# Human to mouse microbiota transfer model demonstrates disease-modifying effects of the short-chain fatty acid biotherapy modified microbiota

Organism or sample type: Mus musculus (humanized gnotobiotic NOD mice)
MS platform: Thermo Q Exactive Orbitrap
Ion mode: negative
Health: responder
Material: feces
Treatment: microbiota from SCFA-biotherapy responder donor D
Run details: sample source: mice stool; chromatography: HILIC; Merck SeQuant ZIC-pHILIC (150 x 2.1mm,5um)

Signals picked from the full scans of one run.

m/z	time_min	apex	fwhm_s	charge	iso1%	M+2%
96.9695	18.64	7.0e5	16	-	-	-
220.9761	18.65	2.3e6	23	-	-	-
173.0090	18.65	8.4e5	18	1	9	-
268.0461	18.65	7.3e5	15	1	9	-
284.0444	18.65	3.2e5	15	-	-	-
279.0179	18.67	1.4e6	17	-	-	-
281.0322	18.67	5.5e5	25	1	14	-
286.0565	18.67	4.0e5	16	-	-	-
256.0461	18.67	3.9e5	17	1	14	-
232.0457	18.67	3.5e5	20	1	10	-
129.0193	18.67	2.8e5	18	-	-	-
182.9967	18.68	8.2e5	14	-	-	-
248.0411	18.68	3.5e5	18	-	-	-
198.9917	18.70	1.4e6	15	1	5	5
223.0247	18.71	5.7e5	18	-	-	-
427.0699	18.71	2.9e5	38	1	22	-
88.9880	18.73	3.0e5	15	-	-	-
111.0086	18.73	2.9e5	27	-	-	-
260.0409	18.75	4.4e5	18	1	11	-
354.0828	18.75	3.0e5	17	-	-	-
208.9761	18.75	2.9e5	16	-	-	-
118.9420	18.76	2.0e6	24	-	-	-
152.9175	18.76	7.8e5	24	-	-	-
390.1152	18.76	7.2e5	16	1	16	-
194.9274	18.78	9.5e5	12	-	-	-
98.9558	18.78	5.3e5	21	-	-	-
278.0517	18.78	3.2e5	27	-	-	-
265.0021	18.78	3.0e5	19	-	-	-
216.9092	18.79	5.7e5	17	-	-	-
157.0141	18.79	5.5e5	16	1	7	-
313.0685	18.79	4.1e5	13	1	18	-
158.9344	18.79	3.7e5	38	-	-	-
234.9917	18.79	2.9e5	17	-	-	-
285.0283	18.81	5.2e5	16	-	-	-
224.0564	18.81	4.1e5	14	1	12	-
438.1660	18.81	3.7e5	19	1	20	-
136.9400	18.81	2.8e5	22	-	-	-
264.0182	18.85	4.4e5	21	-	-	-
255.0180	18.90	3.2e5	20	-	-	-
96.9696	18.99	6.3e5	15	-	-	-
140.9661	18.99	4.4e5	20	-	-	-
349.1615	19.09	9.3e5	20	1	17	-
238.9867	19.09	4.1e5	20	1	8	6
497.2097	19.09	3.5e5	16	1	24	-
344.0734	19.10	7.7e5	18	1	14	-
317.0513	19.12	1.1e6	20	1	15	-
381.1083	19.23	5.5e5	18	-	-	-
210.9918	19.25	1.9e6	15	1	6	5
96.9696	19.31	6.0e5	23	-	-	-
295.0491	19.32	5.4e5	16	1	12	6
261.0074	19.34	2.1e6	20	1	11	4
254.9816	19.34	5.8e5	17	-	-	-
254.0129	19.43	1.0e6	19	-	-	-
298.0237	19.43	5.5e5	15	1	10	-
257.0304	19.45	2.8e5	18	-	-	-
317.1466	19.50	5.8e5	24	-	-	-
96.9600	19.54	1.8e6	54	-	-	-
229.0353	19.59	2.9e5	13	1	12	-
168.9812	19.61	8.9e5	14	1	4	5
302.0518	19.68	2.8e6	12	1	13	-
96.9696	19.72	6.0e5	21	-	-	-
197.0091	19.73	4.0e5	23	1	11	-
514.3245	19.75	1.1e6	163	1	30	-
740.4939	19.75	3.3e5	155	-	-	-
298.0238	19.83	6.7e5	11	1	10	4
320.9781	19.86	1.3e6	11	1	7	3
227.0197	19.87	6.0e5	12	1	12	-
313.1558	19.90	3.2e5	34	1	24	-
96.9696	19.94	5.7e5	10	-	-	-
234.9918	19.98	4.1e5	12	1	8	5
288.0361	20.09	2.4e6	10	1	12	2
96.9697	20.14	6.0e5	14	-	-	-
184.9762	20.16	5.1e5	10	-	-	-
451.0221	20.16	3.2e5	14	1	19	11
250.9867	20.20	3.5e5	17	1	7	-
265.9975	20.27	5.0e5	13	1	9	-
261.0073	20.31	2.6e6	15	1	11	4
231.9920	20.33	5.7e5	16	-	-	-
192.0428	20.36	4.1e5	16	2	19	-
488.3086	20.41	3.5e5	144	-	-	-
424.2297	20.42	2.8e6	15	1	20	4
307.1510	20.42	2.2e6	22	1	14	-
96.9696	20.42	6.8e5	13	-	-	-
489.3027	20.44	4.2e5	139	-	-	-
443.2257	20.44	2.7e5	15	-	-	-
487.3054	20.45	1.2e6	140	-	-	-
362.2294	20.45	8.8e5	15	-	-	-
303.1561	20.45	4.2e5	15	1	21	-
96.9600	20.49	1.3e6	37	-	-	-
334.0351	20.49	4.9e5	11	1	13	-
397.1031	20.52	7.8e5	14	-	-	-
96.9696	20.55	5.6e5	6	-	-	-
338.1721	20.59	3.8e5	20	1	19	-
300.1563	20.69	4.5e5	17	1	14	-
197.0091	20.72	2.3e6	14	1	9	1
96.9696	20.74	5.7e5	16	-	-	-
479.1992	20.74	3.3e5	24	1	22	-
399.2363	20.75	8.0e5	11	-	-	-
409.2203	20.80	5.5e5	11	1	23	-
245.0125	20.81	1.1e6	11	1	10	4
411.2363	20.81	4.1e5	15	1	21	-
344.1825	20.86	8.2e5	13	1	16	-
201.1356	20.86	3.0e5	15	1	8	-
351.2036	20.94	7.3e5	13	1	20	-
429.2467	20.94	6.0e5	17	1	23	5
203.1401	20.96	4.5e5	14	1	10	-
96.9696	20.97	5.7e5	8	-	-	-
381.2131	20.97	5.0e5	13	1	19	-
356.1826	20.99	2.8e5	16	1	20	-
326.1720	21.03	8.5e5	23	-	-	-
467.2236	21.05	4.4e5	13	1	24	-
713.4735	21.05	3.4e5	130	-	-	-
327.2036	21.06	1.3e6	11	1	16	2
427.2306	21.06	6.9e5	23	1	22	-
386.1929	21.06	3.6e5	12	1	25	-
398.1929	21.08	4.8e5	14	1	25	-
96.9600	21.11	1.2e6	93	-	-	-
416.2036	21.14	5.4e5	13	1	29	7
345.1779	21.25	2.9e5	23	-	-	-
96.9696	21.32	5.2e5	10	-	-	-
432.1983	21.33	2.1e6	12	1	21	4
342.1667	21.35	1.2e6	13	1	18	3
237.1244	21.36	3.4e5	20	1	13	-
435.2092	21.38	3.6e5	18	-	-	-
131.0825	21.46	6.9e5	13	1	5	-
287.1361	21.47	6.6e5	16	1	13	-
227.1149	21.52	5.3e5	16	-	-	-
339.1294	21.57	4.6e5	15	1	14	7
220.9761	21.71	4.4e5	16	1	9	5
134.8946	21.71	3.1e5	45	-	-	-
116.9285	21.77	9.8e5	42	-	-	-
194.9057	21.77	3.5e5	38	-	-	-
96.9696	21.88	5.3e5	14	-	-	-
256.8904	21.88	2.8e5	64	-	-	-
96.9696	22.15	7.2e5	65	-	-	-
183.1250	22.15	3.7e5	20	-	-	-
219.0662	22.20	8.2e5	15	1	8	-
185.0906	22.20	4.2e5	15	1	7	-
203.0887	22.20	3.8e5	16	1	18	15
487.3053	22.23	8.2e5	22	1	31	36
451.3285	22.23	5.2e5	19	1	27	6
172.9578	22.37	4.4e5	199	-	-	-
164.9863	22.68	3.8e5	13	2	12	-
330.9799	22.70	6.6e5	13	1	11	8
261.0074	22.73	4.4e5	15	1	11	5
131.0825	23.48	8.3e5	21	1	6	-
195.0862	23.48	4.5e5	23	1	9	-
229.0617	23.48	3.6e5	21	-	-	-
183.1125	23.50	3.9e5	21	-	-	-
96.9696	23.58	5.8e5	41	-	-	-
148.9618	26.03	4.2e5	290	-	-	-
164.9393	26.16	4.1e5	279	-	-	-
190.9186	26.28	3.8e5	285	-	-	-
256.8904	26.36	4.0e5	280	-	-	-
134.9611	26.45	5.0e5	431	-	-	-
156.9431	26.71	1.7e6	462	-	-	-
222.9148	26.97	5.9e5	288	-	-	-
146.9658	27.06	1.3e6	8	-	-	-
169.9287	27.06	2.8e5	7	-	-	-
167.9316	27.08	7.6e5	7	-	-	-
96.9696	27.11	1.9e6	12	1	2	38
137.0355	27.11	3.1e5	21	-	-	-
293.1757	27.13	2.4e6	13	1	19	3
208.9344	27.14	1.3e6	8	-	-	-
236.1052	27.14	7.1e5	10	1	16	4
313.9307	27.14	5.9e5	9	1	17	15
210.9314	27.14	5.1e5	8	-	-	-
166.9836	27.14	4.8e5	12	-	-	-
113.0355	27.14	4.4e5	14	-	-	-
286.9117	27.14	3.6e5	6	-	-	-
256.9192	27.16	2.8e6	7	-	-	-
235.9534	27.16	1.6e6	10	-	-	-
334.8965	27.16	1.1e6	6	1	15	50
258.9162	27.16	1.1e6	7	1	9	-
98.0246	27.16	5.8e5	14	-	-	-
232.9244	27.16	4.1e5	7	-	-	-
107.0250	27.16	4.0e5	16	-	-	-
111.0198	27.16	4.0e5	14	-	-	-
125.0355	27.16	3.9e5	20	-	-	-
121.0294	27.16	3.7e5	17	-	-	-
157.1232	27.16	3.5e5	59	-	-	-
99.0199	27.16	3.5e5	10	-	-	-
171.1389	27.16	2.9e5	15	-	-	-
172.9577	27.17	1.7e6	9	-	-	-
254.8818	27.17	6.9e5	6	-	-	-
252.8840	27.17	6.1e5	6	-	-	-
154.9472	27.17	5.9e5	7	-	-	-
122.0359	27.17	4.7e5	19	-	-	-
257.9192	27.17	3.4e5	6	-	-	-
95.9800	27.19	1.5e6	10	-	-	-
169.4864	27.19	3.2e5	7	-	-	-
134.9730	27.19	3.0e5	8	-	-	-
276.9315	27.21	4.1e5	8	-	-	-
198.9541	27.21	3.0e5	13	-	-	-
109.0406	27.22	1.1e6	17	1	6	-
136.0515	27.22	6.5e5	17	-	-	-
92.0253	27.22	3.7e5	13	-	-	-
97.0406	27.22	3.6e5	16	-	-	-
108.0202	27.22	3.0e5	15	-	-	-
91.0300	27.22	2.9e5	7	-	-	-
